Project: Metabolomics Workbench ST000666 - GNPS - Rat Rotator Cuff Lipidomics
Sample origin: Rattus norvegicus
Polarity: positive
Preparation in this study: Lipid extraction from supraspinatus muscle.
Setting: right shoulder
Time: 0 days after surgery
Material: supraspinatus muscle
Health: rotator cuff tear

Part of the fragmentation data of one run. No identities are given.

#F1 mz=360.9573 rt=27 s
```text
180.971;0.082
255.113;0.049
258.936;0.065
262.980;1.000
263.116;0.040
273.123;0.049
277.103;0.116
277.149;0.058
278.955;0.652
285.085;0.050
301.118;0.078
329.183;0.087
344.985;0.741
345.028;0.120
345.126;0.159
345.161;0.322
345.213;0.595
360.956;0.884
```

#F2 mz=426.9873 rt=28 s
```text
201.084;0.048
217.018;0.065
232.991;0.488
258.933;0.060
262.980;0.890
278.876;0.042
278.954;0.412
301.132;0.065
344.983;1.000
345.025;0.081
345.131;0.188
345.166;0.055
345.213;0.262
355.259;0.130
356.260;0.101
360.957;0.831
361.073;0.093
361.090;0.048
361.115;0.056
361.139;0.209
361.166;0.222
361.200;0.135
361.236;0.265
367.034;0.042
374.276;0.043
426.991;0.145
```

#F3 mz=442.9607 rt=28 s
```text
217.015;0.140
232.991;0.485
262.979;0.529
278.952;0.417
314.995;0.054
344.983;0.831
345.138;0.071
345.203;0.226
355.263;0.160
356.261;0.110
360.194;0.060
360.956;1.000
361.098;0.054
361.130;0.080
361.161;0.133
361.191;0.060
361.220;0.086
361.241;0.092
373.280;0.066
374.271;0.081
426.981;0.123
427.095;0.092
427.132;0.497
427.156;0.368
427.198;0.215
427.217;0.086
427.254;0.143
427.279;0.102
```

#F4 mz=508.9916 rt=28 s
```text
217.021;0.114
232.990;0.147
258.929;0.094
261.105;0.268
262.980;0.360
278.953;0.433
296.936;0.087
315.100;0.227
344.986;0.604
355.266;0.119
356.268;0.237
360.956;1.000
361.248;0.092
427.091;0.143
427.134;0.596
427.161;0.136
427.281;0.085
442.959;0.163
443.060;0.225
443.128;0.276
443.155;0.115
443.174;0.141
443.207;0.320
443.240;0.667
443.285;0.110
443.316;0.177
448.999;0.111
449.070;0.187
```

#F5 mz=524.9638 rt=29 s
```text
239.000;0.998
254.969;0.260
261.107;0.211
262.988;0.211
315.096;0.405
315.157;0.405
331.172;0.297
344.979;0.750
360.956;0.780
361.162;0.260
427.131;0.950
427.162;0.445
427.209;0.310
442.109;0.288
443.131;0.693
443.228;0.693
443.246;0.549
443.309;0.425
447.255;0.207
448.994;0.249
464.892;0.295
465.127;0.478
509.158;1.000
509.174;0.368
509.212;0.978
509.242;0.206
509.271;0.927
509.294;0.294
```

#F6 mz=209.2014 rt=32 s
```text
55.058;0.100
83.049;0.031
127.122;0.191
149.022;0.248
150.076;0.156
153.066;0.084
167.119;0.306
191.152;0.222
209.201;1.000
```

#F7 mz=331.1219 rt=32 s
```text
59.064;0.085
91.056;0.055
104.993;0.498
196.956;0.040
209.197;0.083
213.168;0.084
217.020;0.430
225.158;0.043
250.180;0.455
255.109;0.069
256.107;0.046
261.109;1.000
261.154;0.139
271.032;0.047
271.102;0.493
273.015;0.166
278.215;0.090
296.243;0.111
316.206;0.115
316.248;0.846
331.123;0.292
```

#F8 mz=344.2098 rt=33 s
```text
59.060;0.016
149.059;0.022
199.147;0.017
217.017;0.104
222.113;0.027
225.116;0.032
250.172;0.024
250.183;0.045
261.110;0.285
265.179;0.020
270.132;0.020
271.103;0.133
278.223;0.031
281.176;0.021
299.159;0.021
309.217;0.022
316.209;0.033
316.249;0.265
327.079;0.028
327.213;0.028
328.181;0.098
329.187;0.098
331.068;0.045
331.132;0.099
331.183;0.095
331.228;0.341
331.266;0.028
344.212;1.000
```

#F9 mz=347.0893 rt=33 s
```text
59.062;0.078
250.175;0.071
261.108;0.148
261.129;0.044
271.106;0.080
309.164;0.045
316.247;0.189
327.080;0.057
328.181;0.162
329.195;0.136
331.126;0.066
331.191;0.052
331.228;0.079
344.212;1.000
347.092;0.156
```

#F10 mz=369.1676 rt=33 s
```text
59.064;0.102
105.070;0.073
142.946;0.046
217.015;0.065
223.123;0.066
237.134;0.049
261.117;0.062
287.079;0.079
287.142;0.047
311.202;0.053
316.249;0.168
319.116;0.048
319.126;0.053
328.194;0.059
329.210;0.090
331.181;0.050
331.213;0.050
331.228;0.135
331.261;0.070
344.213;1.000
347.167;0.072
347.190;0.061
347.220;0.249
347.262;0.108
347.307;0.061
365.098;0.104
365.136;0.058
369.168;0.103
```

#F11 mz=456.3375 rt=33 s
```text
195.037;0.041
267.121;0.153
355.265;0.098
361.160;0.052
365.144;0.058
369.171;0.055
373.272;0.076
384.277;0.269
387.180;0.575
426.138;0.408
432.237;1.000
456.335;0.168
```

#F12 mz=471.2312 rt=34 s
```text
59.061;0.049
217.027;0.041
262.111;0.077
267.119;0.076
319.118;0.043
355.075;0.079
355.269;0.116
373.093;0.054
384.275;0.208
387.180;0.588
415.212;0.045
426.139;0.420
426.309;0.057
426.341;0.066
432.237;1.000
456.208;0.051
456.239;0.051
456.276;0.051
456.330;0.368
456.358;0.127
471.237;0.102
```
